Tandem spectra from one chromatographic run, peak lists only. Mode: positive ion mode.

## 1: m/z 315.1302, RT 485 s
mz_array = { 105.036, 149.063, 150.066 };
intensity_array = { 0.37, 1.00, 0.10 };

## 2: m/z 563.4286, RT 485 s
mz_array = { 95.089, 109.104, 129.056, 131.073, 149.083, 187.102, 307.270, 325.319, 341.314, 342.316, 415.354, 471.382, 560.390, 561.386 };
intensity_array = { 0.15, 0.15, 0.19, 0.67, 0.32, 0.11, 0.16, 0.12, 1.00, 0.21, 0.14, 0.19, 0.13, 0.31 };

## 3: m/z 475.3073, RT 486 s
mz_array = { 139.006, 147.119, 217.165, 251.052, 252.054, 269.060, 307.117, 308.120, 363.180, 364.183, 419.247, 420.245, 472.348, 473.340 };
intensity_array = { 0.06, 0.04, 0.03, 0.69, 0.08, 0.04, 1.00, 0.20, 0.97, 0.23, 0.10, 0.04, 0.08, 0.10 };

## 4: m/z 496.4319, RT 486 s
mz_array = { 85.104, 89.062, 133.088, 177.115, 283.182, 365.202, 385.154, 393.197, 395.253, 429.342, 439.207, 441.221, 493.338, 494.344 };
intensity_array = { 0.24, 0.61, 0.79, 0.54, 0.28, 0.84, 0.36, 0.15, 0.18, 0.24, 0.42, 1.00, 0.65, 0.40 };

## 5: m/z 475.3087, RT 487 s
mz_array = { 139.007, 185.011, 251.015, 251.052, 252.056, 307.118, 308.061, 308.120, 363.180, 364.185, 419.245, 472.343, 472.380, 473.338 };
intensity_array = { 0.06, 0.05, 0.03, 0.66, 0.13, 1.00, 0.03, 0.17, 0.75, 0.21, 0.07, 0.03, 0.06, 0.09 };

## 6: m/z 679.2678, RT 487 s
mz_array = { 337.113, 338.115, 365.144, 366.148, 367.151, 514.422, 515.428, 677.495 };
intensity_array = { 0.44, 0.09, 1.00, 0.23, 0.03, 0.08, 0.03, 0.02 };

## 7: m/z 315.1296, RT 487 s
mz_array = { 105.035, 106.040, 149.063, 150.067 };
intensity_array = { 0.35, 0.03, 1.00, 0.10 };

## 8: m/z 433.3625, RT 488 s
mz_array = { 81.072, 95.088, 97.104, 109.104, 123.120, 137.137, 151.151, 249.261, 285.285, 311.302, 341.313, 342.316, 343.321, 415.351 };
intensity_array = { 0.06, 0.11, 0.05, 0.17, 0.07, 0.04, 0.04, 0.04, 0.05, 0.05, 1.00, 0.24, 0.05, 0.05 };

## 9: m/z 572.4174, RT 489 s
mz_array = { 117.093, 175.136, 227.206, 228.209, 261.116, 285.017, 337.113, 355.078, 365.142, 389.257, 447.301, 563.389, 569.412, 570.419 };
intensity_array = { 0.81, 0.45, 0.81, 0.49, 0.38, 0.36, 1.00, 0.46, 0.51, 0.36, 0.44, 0.48, 0.56, 0.39 };

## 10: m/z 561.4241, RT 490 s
mz_array = { 87.046, 109.105, 117.094, 129.059, 131.073, 149.084, 175.136, 285.015, 341.313, 355.076, 357.083, 558.418, 559.377, 559.429 };
intensity_array = { 0.26, 0.18, 0.27, 0.23, 0.81, 0.23, 0.24, 0.31, 1.00, 0.45, 0.21, 0.37, 0.51, 0.46 };

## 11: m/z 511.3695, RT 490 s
mz_array = { 209.121, 227.092, 285.017, 455.342, 493.341, 508.592, 509.357, 511.372 };
intensity_array = { 0.01, 0.02, 0.02, 0.06, 0.03, 0.02, 0.66, 1.00 };

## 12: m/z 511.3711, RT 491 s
mz_array = { 285.016, 355.079, 455.346, 509.356, 511.372 };
intensity_array = { 0.01, 0.02, 0.04, 0.61, 1.00 };

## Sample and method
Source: Homo sapiens
Mass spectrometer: maXis
Preparation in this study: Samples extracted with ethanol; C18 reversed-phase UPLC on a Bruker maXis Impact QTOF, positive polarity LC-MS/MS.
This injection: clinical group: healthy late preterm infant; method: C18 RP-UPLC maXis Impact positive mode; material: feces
